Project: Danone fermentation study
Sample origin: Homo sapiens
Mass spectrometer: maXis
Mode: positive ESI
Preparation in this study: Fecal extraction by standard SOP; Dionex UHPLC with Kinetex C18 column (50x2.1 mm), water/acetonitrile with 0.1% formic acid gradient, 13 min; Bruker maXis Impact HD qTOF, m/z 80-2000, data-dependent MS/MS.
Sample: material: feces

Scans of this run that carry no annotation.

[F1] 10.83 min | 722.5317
81.0318 | 37
99.0801 | 100
117.0898 | 64
175.1320 | 38
233.1733 | 44
247.8339 | 38
267.1781 | 54
305.8725 | 79
313.1996 | 60
325.2195 | 62
331.2130 | 37
344.8956 | 39
363.9127 | 52
380.2485 | 53
389.2484 | 56
409.2689 | 38
438.2878 | 65
447.2921 | 64
467.3101 | 66
496.3344 | 82
496.8346 | 43
497.3334 | 43
505.3307 | 52
525.3483 | 40
563.3762 | 68
621.4122 | 51
679.4585 | 84
685.4364 | 43

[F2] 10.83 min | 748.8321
101.0706 | 4
117.0897 | 9
186.1230 | 4
233.1699 | 4
267.1758 | 4
299.8647 | 4
337.1086 | 5
363.8745 | 4
363.9177 | 5
365.1386 | 5
473.2735 | 5
505.3484 | 5
706.8317 | 7
715.1158 | 4
724.8110 | 10
725.1633 | 5
725.2859 | 5
725.3981 | 4
725.4995 | 99
725.7683 | 7
725.8289 | 100
726.1658 | 66
726.4948 | 30
726.8356 | 7
744.8534 | 9
745.1675 | 12
745.4299 | 11
745.4990 | 13

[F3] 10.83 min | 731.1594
87.0416 | 12
157.1216 | 12
302.2040 | 13
313.2089 | 14
337.1037 | 12
353.9037 | 10
365.1377 | 14
389.2518 | 14
394.2448 | 11
554.4937 | 10
621.4286 | 10
686.4460 | 21
687.4368 | 13
706.1569 | 19
706.4877 | 12
706.8054 | 14
717.6490 | 11
726.5042 | 11
726.8384 | 36
727.1674 | 40
727.3826 | 10
727.4736 | 100
727.8357 | 25
727.9683 | 74
728.4860 | 75
728.9962 | 29
729.1772 | 28
729.4949 | 43

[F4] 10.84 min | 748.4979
226.9494 | 3
319.2262 | 2
365.1360 | 5
391.9525 | 3
616.5811 | 4
701.4908 | 3
706.1437 | 2
724.4200 | 3
725.1642 | 6
725.5020 | 93
725.7305 | 3
725.8342 | 100
726.1703 | 53
726.5052 | 26
726.8369 | 14
726.8904 | 4
727.1720 | 5
733.5317 | 2
744.5043 | 12
744.8423 | 11
745.1255 | 3
745.1783 | 10
745.4379 | 3
745.4990 | 11
745.6034 | 2
745.8459 | 3
745.9960 | 3
748.4918 | 13

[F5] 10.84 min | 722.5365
99.0809 | 55
117.0907 | 86
157.1256 | 56
175.1341 | 55
186.1230 | 52
267.1771 | 64
305.8714 | 56
306.2096 | 49
331.2118 | 39
371.2393 | 37
389.2543 | 75
409.2651 | 70
438.2874 | 95
438.7889 | 38
447.2953 | 65
467.3108 | 50
467.8139 | 63
496.3306 | 100
505.3383 | 84
525.3571 | 75
525.8572 | 63
563.3759 | 70
621.4261 | 82
679.4645 | 92
680.4620 | 57
685.4435 | 43
718.5095 | 40

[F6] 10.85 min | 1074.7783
87.0452 | 11
115.0728 | 9
226.9600 | 9
389.2482 | 11
392.9792 | 11
505.3403 | 21
563.3666 | 14
621.3806 | 9
679.4772 | 25
680.4600 | 10
719.5276 | 10
737.4684 | 11
737.5086 | 29
738.5145 | 17
795.5447 | 26
853.5927 | 15
855.5948 | 15
911.6232 | 13
912.6470 | 9
969.6621 | 25
1052.6984 | 14
1053.2288 | 9
1067.7555 | 12
1068.2654 | 13
1071.2147 | 12
1071.8008 | 16
1073.2632 | 25
1074.7725 | 100

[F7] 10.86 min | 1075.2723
87.0446 | 19
99.0822 | 19
117.0908 | 27
234.1434 | 18
337.1133 | 19
389.2502 | 28
447.2911 | 18
470.8505 | 19
505.3384 | 34
506.3446 | 22
563.3842 | 55
564.3833 | 23
621.4218 | 48
679.4626 | 61
680.4686 | 18
725.8324 | 26
737.5108 | 33
738.5056 | 21
795.5441 | 64
853.5869 | 40
911.6262 | 38
969.6512 | 26
1027.7094 | 27
1071.8187 | 25
1072.2932 | 21
1073.2499 | 19
1073.7531 | 67
1075.2750 | 100

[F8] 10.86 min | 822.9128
87.0435 | 16
117.0897 | 8
337.0988 | 6
393.9965 | 8
496.3358 | 7
525.8762 | 8
563.3896 | 11
583.3929 | 12
615.5936 | 10
641.9597 | 6
679.4867 | 7
725.5102 | 9
725.8420 | 21
737.5093 | 8
784.7213 | 7
791.8241 | 7
803.5546 | 7
803.8950 | 10
816.5939 | 7
819.2264 | 12
819.5944 | 7
819.8964 | 14
820.5648 | 34
820.9091 | 28
820.9819 | 12
821.0610 | 22
821.2543 | 17
822.9120 | 100

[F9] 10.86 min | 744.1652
87.0436 | 7
117.0899 | 6
233.1826 | 5
337.1027 | 8
337.1739 | 5
348.2003 | 5
365.1209 | 5
525.8633 | 5
615.5724 | 5
679.4662 | 8
701.4798 | 6
702.4844 | 7
720.7944 | 5
724.7996 | 6
725.4317 | 16
725.5030 | 100
725.8377 | 83
726.1689 | 59
726.5018 | 35
740.5289 | 6
740.8369 | 9
741.1503 | 6
741.4803 | 8
741.9949 | 6
742.5144 | 18
744.1634 | 52

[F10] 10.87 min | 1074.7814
87.0451 | 9
117.0909 | 12
157.1203 | 10
175.1329 | 10
186.1237 | 10
445.2780 | 11
447.2967 | 22
505.3371 | 17
621.4201 | 15
622.4232 | 14
679.4636 | 21
680.4627 | 18
737.5007 | 28
738.5060 | 10
795.5309 | 14
795.5667 | 15
796.5504 | 15
853.5921 | 18
854.5966 | 10
911.6292 | 14
912.6291 | 16
913.6249 | 9
969.6753 | 11
1027.6973 | 11
1028.7156 | 14
1072.2937 | 16
1073.2302 | 10
1074.7762 | 100

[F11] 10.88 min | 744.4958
87.0417 | 12
158.9638 | 5
244.1513 | 6
365.1317 | 4
366.1487 | 4
371.2403 | 6
442.9854 | 4
496.3267 | 3
554.3859 | 5
568.3605 | 4
651.4390 | 4
677.4474 | 4
701.4922 | 7
705.9617 | 4
725.4191 | 4
725.5093 | 65
725.6633 | 4
725.7116 | 5
725.8316 | 100
726.1720 | 71
726.5032 | 15
726.8483 | 9
740.7172 | 5
741.1296 | 5
741.4714 | 4
742.5167 | 12
742.8572 | 7
744.5046 | 56

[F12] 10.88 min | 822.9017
87.0423 | 12
305.8677 | 7
331.2270 | 5
408.8319 | 6
438.2947 | 7
467.8097 | 6
505.3259 | 5
509.3615 | 5
525.3549 | 7
685.4327 | 6
725.4946 | 6
725.8361 | 20
786.5290 | 9
787.5513 | 5
802.8985 | 10
818.9010 | 9
819.2444 | 9
819.5683 | 5
819.6151 | 5
819.6908 | 6
819.7814 | 5
819.8945 | 8
820.2341 | 23
820.5828 | 14
820.9147 | 28
821.0612 | 6
821.2559 | 28
822.9071 | 100

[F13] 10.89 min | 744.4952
87.0437 | 13
88.0485 | 5
99.0798 | 5
175.1342 | 4
200.1256 | 5
226.9436 | 5
337.0939 | 4
365.1408 | 5
465.2743 | 4
725.4996 | 90
725.7614 | 5
725.8353 | 100
726.1674 | 54
726.2619 | 6
726.5007 | 24
726.8290 | 7
740.8464 | 7
741.5080 | 12
741.8661 | 4
742.1764 | 6
742.5081 | 20
742.5349 | 19
742.7440 | 5
742.8445 | 21
742.8923 | 7
744.5016 | 70

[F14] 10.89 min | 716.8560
81.0303 | 56
101.0946 | 50
115.0757 | 41
117.0897 | 100
157.1216 | 53
175.1323 | 44
186.1232 | 52
215.1467 | 60
247.8306 | 82
248.1639 | 40
267.1739 | 55
302.2074 | 38
306.2058 | 36
313.1978 | 45
380.2487 | 88
389.2502 | 71
438.2891 | 90
438.7906 | 38
447.2942 | 75
467.3087 | 98
467.8205 | 42
496.3310 | 70
496.8340 | 69
505.3286 | 43
525.3504 | 46
525.8535 | 62
563.3850 | 51
679.4675 | 53

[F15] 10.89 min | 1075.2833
87.0450 | 70
99.0798 | 27
157.1245 | 41
175.1334 | 27
186.1210 | 42
206.1425 | 41
313.2035 | 28
506.3441 | 24
563.3839 | 59
564.3868 | 32
621.4133 | 100
679.4565 | 69
680.4826 | 29
682.4794 | 27
737.5023 | 79
738.5084 | 68
795.5466 | 78
796.5417 | 39
853.5898 | 79
854.5939 | 39
911.6314 | 72
969.6716 | 46
970.6608 | 29
971.6743 | 26
1011.8556 | 27
1028.7325 | 32
1073.2395 | 26
1073.3197 | 31

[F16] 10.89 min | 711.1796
99.0821 | 12
108.0852 | 9
115.0751 | 33
117.0899 | 26
157.1063 | 9
159.1416 | 10
175.1364 | 15
215.1603 | 16
224.1710 | 10
233.1735 | 24
244.1631 | 14
253.8466 | 17
259.8492 | 9
331.2132 | 12
337.1018 | 22
365.1376 | 100
366.1418 | 43
367.1423 | 15
389.2591 | 9
447.2961 | 15
485.3523 | 11
505.3326 | 22
679.4812 | 10
707.0910 | 9
707.4940 | 12
708.4133 | 10
709.4647 | 17
709.4966 | 18

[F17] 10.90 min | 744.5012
87.0461 | 5
99.0810 | 5
200.1325 | 5
242.9535 | 4
337.1074 | 5
363.8848 | 4
364.2576 | 5
365.1402 | 4
438.2781 | 4
503.3384 | 4
724.8436 | 5
725.3997 | 4
725.4962 | 91
725.6854 | 7
725.7411 | 4
725.8340 | 100
726.1682 | 75
726.5032 | 27
726.8301 | 13
740.8323 | 5
741.1883 | 6
741.4965 | 7
741.9874 | 4
742.5149 | 31
742.8566 | 16
744.4987 | 98

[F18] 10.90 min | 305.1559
80.9488 | 5
113.0949 | 5
163.0890 | 4
172.0349 | 5
187.0974 | 4
219.0401 | 6
236.9933 | 5
302.8076 | 4
303.0596 | 4
303.1302 | 9
305.1539 | 100

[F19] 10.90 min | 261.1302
90.9741 | 9
91.9814 | 3
184.8830 | 5
184.9952 | 4
234.0789 | 3
236.0573 | 5
238.8801 | 3
251.8994 | 3
253.8993 | 3
261.1288 | 100

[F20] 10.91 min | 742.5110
87.0394 | 35
185.1143 | 17
261.1722 | 21
298.9844 | 22
316.2162 | 33
337.1036 | 44
338.1023 | 21
363.9177 | 19
465.3052 | 17
524.9647 | 18
725.4979 | 100
725.8331 | 97
726.1726 | 17
738.7681 | 20
739.0137 | 24
739.2710 | 18
739.5150 | 31
740.5058 | 22
740.8398 | 29

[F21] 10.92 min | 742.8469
81.0295 | 18
87.0434 | 56
117.0893 | 13
200.1072 | 13
229.1440 | 14
255.1503 | 11
257.1631 | 14
258.1643 | 13
302.2047 | 12
333.1931 | 11
337.1044 | 17
447.2937 | 11
475.2899 | 14
539.3486 | 20
714.9913 | 12
725.5042 | 100
725.8307 | 71
726.1685 | 49
726.5078 | 15
737.1818 | 13
739.0154 | 19
739.4744 | 12
739.8029 | 13
740.1755 | 21
740.5082 | 19
740.8423 | 29
741.1821 | 19
742.8430 | 80

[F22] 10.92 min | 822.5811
87.0431 | 33
175.1353 | 18
228.8361 | 20
409.2790 | 18
438.2926 | 32
438.7857 | 19
467.3084 | 25
505.3088 | 18
615.5835 | 26
706.1484 | 18
725.4709 | 19
725.8467 | 18
726.1643 | 36
737.5004 | 20
738.5028 | 17
757.5148 | 25
772.6304 | 17
777.5332 | 28
795.5517 | 22
796.5559 | 21
803.2166 | 23
819.5936 | 28
819.9221 | 32
820.0627 | 17
820.2385 | 19
820.5722 | 100
820.9106 | 64
821.0533 | 19

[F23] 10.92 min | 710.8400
81.0323 | 10
99.0802 | 9
101.0953 | 5
108.0855 | 13
115.0716 | 7
117.0889 | 14
125.0949 | 5
137.1048 | 10
157.1211 | 9
166.1258 | 6
226.9498 | 10
233.1800 | 6
279.1973 | 11
293.2111 | 5
316.2380 | 4
337.1128 | 12
365.0837 | 6
365.1374 | 100
366.0916 | 4
366.1396 | 33
367.1471 | 9
450.3079 | 5
481.2693 | 5
505.3370 | 11
679.4614 | 6
707.1536 | 5
707.4823 | 10
708.4969 | 5

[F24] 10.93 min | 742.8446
81.0312 | 23
87.0433 | 50
200.1215 | 14
203.1258 | 16
229.1399 | 14
287.2053 | 13
295.8554 | 13
326.0071 | 13
417.2453 | 17
539.8488 | 13
626.4205 | 20
725.4937 | 100
725.8354 | 70
726.1605 | 41
727.8413 | 18
729.4974 | 13
739.2753 | 19
739.5060 | 21
739.8101 | 18
740.5021 | 19
740.8500 | 16
741.1797 | 20
742.8406 | 73

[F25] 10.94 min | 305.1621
90.9771 | 100
170.0199 | 50
175.0233 | 54
212.2437 | 82
238.1319 | 44
246.0837 | 56
303.1060 | 32
303.3128 | 38

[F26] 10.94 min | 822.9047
117.0904 | 7
215.1414 | 5
233.1803 | 6
438.2826 | 9
467.3126 | 8
496.3323 | 12
538.0777 | 7
554.3746 | 7
583.4042 | 8
615.5758 | 8
641.4464 | 6
725.8260 | 11
726.1691 | 10
738.5220 | 7
757.5398 | 6
795.5620 | 7
802.5265 | 6
806.8910 | 9
815.2480 | 7
819.2697 | 9
819.9096 | 8
820.2120 | 11
820.5590 | 21
820.6170 | 7
820.9100 | 25
821.0637 | 14
821.2467 | 21
822.9084 | 100

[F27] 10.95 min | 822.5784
117.0880 | 5
175.1329 | 5
226.9524 | 9
229.1500 | 4
233.1742 | 4
279.1873 | 4
287.1929 | 4
313.2003 | 4
337.1023 | 4
409.2607 | 6
467.3136 | 6
467.8083 | 4
505.3367 | 5
615.5767 | 7
621.4148 | 7
657.3773 | 4
725.8395 | 6
726.1626 | 10
726.4988 | 6
737.5065 | 6
796.5544 | 4
819.9000 | 12
820.2977 | 6
820.4809 | 5
820.5742 | 21
820.9166 | 25
821.0776 | 6
822.5746 | 100

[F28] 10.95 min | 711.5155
101.0974 | 16
108.0875 | 28
115.0768 | 22
117.0938 | 53
157.1220 | 13
166.1319 | 15
175.1363 | 29
215.1531 | 31
244.1625 | 18
270.7101 | 11
337.2435 | 12
365.1358 | 100
366.1371 | 87
367.1428 | 32
389.2525 | 13
390.2171 | 11
390.2524 | 12
447.2924 | 45
505.3323 | 13
542.3945 | 12
563.3818 | 18
621.4285 | 16
657.4727 | 13
679.4650 | 17
680.4610 | 16
708.4882 | 22
709.4790 | 13
711.5148 | 19

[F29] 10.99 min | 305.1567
90.9806 | 5
91.0538 | 6
140.9746 | 4
185.8897 | 3
235.0929 | 4
271.0141 | 2
303.0744 | 2
303.2297 | 3
305.1563 | 100

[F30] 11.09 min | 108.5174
77.0011 | 14
77.9982 | 16
86.0060 | 23
87.0039 | 100
88.9529 | 11
90.9053 | 8
95.0075 | 12
95.9844 | 6
96.0096 | 68
98.0151 | 20
98.1125 | 8
99.9451 | 24
100.0204 | 8
100.9461 | 13
106.0131 | 12

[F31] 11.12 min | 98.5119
77.9977 | 13
79.0012 | 2
83.9978 | 3
87.0037 | 100
87.0645 | 3
88.0043 | 15
90.9481 | 12
92.9468 | 2
95.9826 | 5
96.0088 | 77
97.0090 | 37

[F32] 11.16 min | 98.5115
77.9937 | 2
80.9737 | 2
81.9252 | 2
86.0075 | 4
87.0035 | 66
87.0365 | 2
88.0048 | 8
89.9383 | 1
90.9477 | 4
95.0121 | 8
95.9888 | 2
96.0089 | 100
97.0097 | 15

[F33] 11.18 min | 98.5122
78.0021 | 9
81.9860 | 5
87.0043 | 88
87.0670 | 4
87.9447 | 5
88.0030 | 5
90.9325 | 3
90.9469 | 12
95.0120 | 9
96.0090 | 100
97.0080 | 13

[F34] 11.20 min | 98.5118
77.9993 | 5
80.9731 | 3
86.0055 | 3
87.0040 | 100
88.0047 | 15
90.9468 | 15
94.9953 | 3
95.0122 | 4
96.0082 | 68
97.0106 | 24

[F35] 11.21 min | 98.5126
77.9974 | 4
82.9954 | 3
85.9595 | 3
86.0074 | 7
87.0036 | 100
87.0545 | 4
88.0043 | 8
88.0219 | 3
90.9286 | 2
90.9477 | 16
95.0132 | 6
95.8869 | 2
95.9527 | 2
96.0095 | 78
97.0097 | 25

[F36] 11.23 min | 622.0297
207.0555 | 10
285.9544 | 9
287.9510 | 12
349.9633 | 12
386.3046 | 11
421.6816 | 10
463.6878 | 9
470.4254 | 9
472.3229 | 11
477.1961 | 10
500.7261 | 10
503.6713 | 9
507.7303 | 10
512.8908 | 9
519.2251 | 12
531.0690 | 11
532.6725 | 11
543.7051 | 10
552.6489 | 9
556.6536 | 9
560.5107 | 10
571.1711 | 9
571.7203 | 10
575.7027 | 12
576.1028 | 12
585.1815 | 11
610.3507 | 10
622.0305 | 100

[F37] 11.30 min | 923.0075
229.9201 | 6
232.9211 | 4
245.9385 | 5
247.9344 | 15
248.9214 | 3
250.9169 | 5
256.9686 | 3
299.9322 | 3
319.9368 | 6
321.9298 | 15
341.9370 | 5
411.9463 | 4
433.9474 | 5
451.9557 | 5
453.9476 | 12
454.9348 | 4
545.9655 | 4
563.9485 | 3
565.9589 | 13
566.9479 | 6
657.9686 | 4
677.9791 | 35
678.9713 | 7
789.9891 | 51
790.9977 | 10
808.0038 | 5
923.0119 | 100

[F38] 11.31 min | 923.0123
185.9456 | 4
227.9219 | 6
229.9217 | 14
245.9381 | 9
247.9304 | 17
248.9184 | 5
250.9115 | 7
265.9441 | 5
268.9239 | 4
319.9308 | 5
321.9294 | 10
339.9427 | 7
341.9362 | 11
411.9438 | 6
431.9471 | 6
433.9437 | 8
451.9480 | 5
453.9469 | 10
545.9622 | 6
563.9755 | 5
565.9642 | 16
657.9633 | 8
677.9761 | 36
678.9852 | 5
789.9925 | 58
790.9963 | 10
921.4715 | 6
923.0116 | 100

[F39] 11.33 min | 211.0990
76.1071 | 5
105.0362 | 36
113.9587 | 6
128.9532 | 7
143.9947 | 5
145.9844 | 6
149.0589 | 100
160.9879 | 8
162.8980 | 6
163.8969 | 5
170.9141 | 16
180.8943 | 4
184.9350 | 5
187.9142 | 8
188.9234 | 34
193.9316 | 14
201.9318 | 7
202.1287 | 9
202.9365 | 6
204.9404 | 4
211.0968 | 6

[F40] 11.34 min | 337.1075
98.9826 | 4
105.0343 | 2
154.9401 | 1
188.9247 | 1
200.0482 | 1
232.8703 | 1
240.1324 | 1
241.2733 | 1
250.8854 | 2
258.9518 | 1
268.8870 | 2
286.2468 | 1
294.8248 | 1
305.1099 | 2
307.3377 | 1
308.8983 | 1
309.8745 | 1
312.8361 | 3
313.9019 | 1
314.8646 | 1
321.8858 | 1
322.8255 | 1
330.8061 | 2
330.8469 | 15
332.8901 | 2
334.3668 | 1
335.0896 | 1
337.1044 | 100

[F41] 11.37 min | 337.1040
98.9817 | 1
149.0570 | 1
209.0246 | 1
214.0446 | 1
232.8685 | 1
250.8826 | 1
253.0121 | 1
254.8756 | 1
266.9260 | 1
270.9216 | 1
275.1142 | 1
288.8677 | 1
292.3029 | 1
294.8289 | 1
296.8563 | 1
302.8997 | 1
312.8340 | 2
314.8728 | 1
315.3747 | 1
315.8991 | 1
320.9115 | 1
321.1641 | 1
327.4012 | 1
329.8432 | 1
330.8449 | 11
332.8484 | 1
335.1570 | 1
337.1049 | 100

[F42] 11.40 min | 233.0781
97.0648 | 5
102.9501 | 6
113.0528 | 5
131.9730 | 7
148.9910 | 5
160.9884 | 4
163.9552 | 6
170.0679 | 8
170.1138 | 5
180.9101 | 5
185.9635 | 5
186.9147 | 6
188.9238 | 10
192.9903 | 5
193.9275 | 13
197.0204 | 6
201.9230 | 5
206.9310 | 4
206.9931 | 5
209.0422 | 6
209.0689 | 6
210.9328 | 7
211.9394 | 15
218.0728 | 13
220.0921 | 5
227.9477 | 6
229.9506 | 6
233.0765 | 100

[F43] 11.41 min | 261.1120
123.0416 | 13
160.9388 | 8
172.9595 | 12
182.1231 | 6
188.9179 | 8
203.8698 | 8
208.9425 | 9
215.0260 | 17
220.9525 | 13
237.2566 | 10
238.9302 | 6
243.1640 | 9
246.8994 | 6
256.9668 | 11
258.9321 | 14
261.1101 | 100

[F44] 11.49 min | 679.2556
149.0181 | 6
209.0981 | 5
211.1044 | 5
292.9556 | 4
296.8625 | 4
337.1008 | 35
338.1085 | 6
339.1089 | 4
342.8532 | 4
365.0578 | 4
365.1381 | 100
366.1417 | 29
384.7689 | 4
414.7781 | 4
420.7758 | 4
449.8142 | 5
485.9030 | 4
508.7007 | 4
538.2344 | 6
545.6893 | 4
560.6407 | 5
587.8881 | 6
595.7488 | 4
610.1807 | 4
620.7587 | 4
632.6414 | 4
651.7637 | 6
675.7891 | 4

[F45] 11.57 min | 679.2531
163.0717 | 7
244.1066 | 4
245.0176 | 4
261.0975 | 5
337.1073 | 47
338.1080 | 19
339.1113 | 4
340.1168 | 4
343.1503 | 3
365.1366 | 100
366.1410 | 14
404.8263 | 4
542.3969 | 4
563.7383 | 6
566.1878 | 4
576.1965 | 5
578.7004 | 6
581.8103 | 4
585.8630 | 4
592.9722 | 4
597.8234 | 5
597.9703 | 6
617.6939 | 4
619.6870 | 5
638.9260 | 6
642.9920 | 4
646.0070 | 3
665.9188 | 4

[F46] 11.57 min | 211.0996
77.0405 | 5
84.9538 | 3
105.0335 | 26
106.0354 | 4
149.0587 | 100
150.0648 | 11
159.0772 | 2
169.9207 | 4
188.9319 | 2
191.9314 | 3
193.9291 | 5
201.0418 | 2
204.9666 | 3
206.9375 | 4

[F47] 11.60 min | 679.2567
91.0721 | 6
105.0366 | 4
311.0532 | 4
318.9619 | 4
337.1086 | 34
338.1074 | 18
358.8453 | 6
363.8990 | 6
365.0862 | 11
365.1343 | 100
366.1448 | 17
367.2836 | 4
368.1445 | 5
368.8778 | 4
389.7319 | 4
435.7881 | 7
451.0535 | 7
470.7443 | 5
508.8406 | 5
512.7552 | 4
538.6401 | 4
544.0344 | 4
552.1437 | 6
585.2812 | 4
591.7646 | 5
645.8295 | 5
648.6965 | 4
663.0176 | 4

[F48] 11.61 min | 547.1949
129.9782 | 9
131.9581 | 6
163.0717 | 7
166.0239 | 9
167.9379 | 8
211.0917 | 7
233.0480 | 5
233.0742 | 7
234.0826 | 5
248.9988 | 6
337.1037 | 100
338.1086 | 20
342.8003 | 6
347.0199 | 6
365.0261 | 5
367.8058 | 5
377.8448 | 8
382.8369 | 7
432.8048 | 5
451.0448 | 8
463.2408 | 8
465.7899 | 7
469.0628 | 7
471.0729 | 5
514.5836 | 8
526.4954 | 6
526.9038 | 7
527.0027 | 15

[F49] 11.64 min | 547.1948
105.0365 | 7
115.9589 | 7
233.0789 | 18
266.8920 | 7
268.8836 | 7
305.0368 | 8
330.8465 | 6
337.1061 | 100
338.0205 | 5
338.1071 | 24
351.8074 | 5
386.8122 | 6
402.7859 | 6
412.2912 | 7
417.4564 | 6
418.7686 | 5
421.3231 | 9
435.7932 | 5
451.0393 | 5
469.0670 | 7
471.8146 | 9
482.7073 | 5
490.7942 | 8
498.2096 | 7
499.1593 | 7
524.8458 | 11
526.4357 | 6
526.9832 | 14

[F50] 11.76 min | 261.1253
95.0820 | 46
143.1066 | 100
146.9755 | 64
162.9670 | 54
167.1053 | 44
170.9202 | 59
186.9330 | 51
188.9602 | 67
215.9144 | 79
219.9385 | 64
235.9348 | 67
237.9532 | 41
238.9008 | 54
253.0160 | 54
254.9339 | 77
258.9162 | 64

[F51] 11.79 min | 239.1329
105.0362 | 29
106.0368 | 7
114.8375 | 9
160.9340 | 7
162.9717 | 7
163.0241 | 7
163.0474 | 12
163.0747 | 100
170.9086 | 9
178.9454 | 10
180.9113 | 6
181.0493 | 7
186.9783 | 7
187.1181 | 5
188.9165 | 8
193.9343 | 16
211.9378 | 19
212.9296 | 7
213.9189 | 7
215.0209 | 7
215.9049 | 8
216.9266 | 11
223.0951 | 8
233.9305 | 5
239.1314 | 6
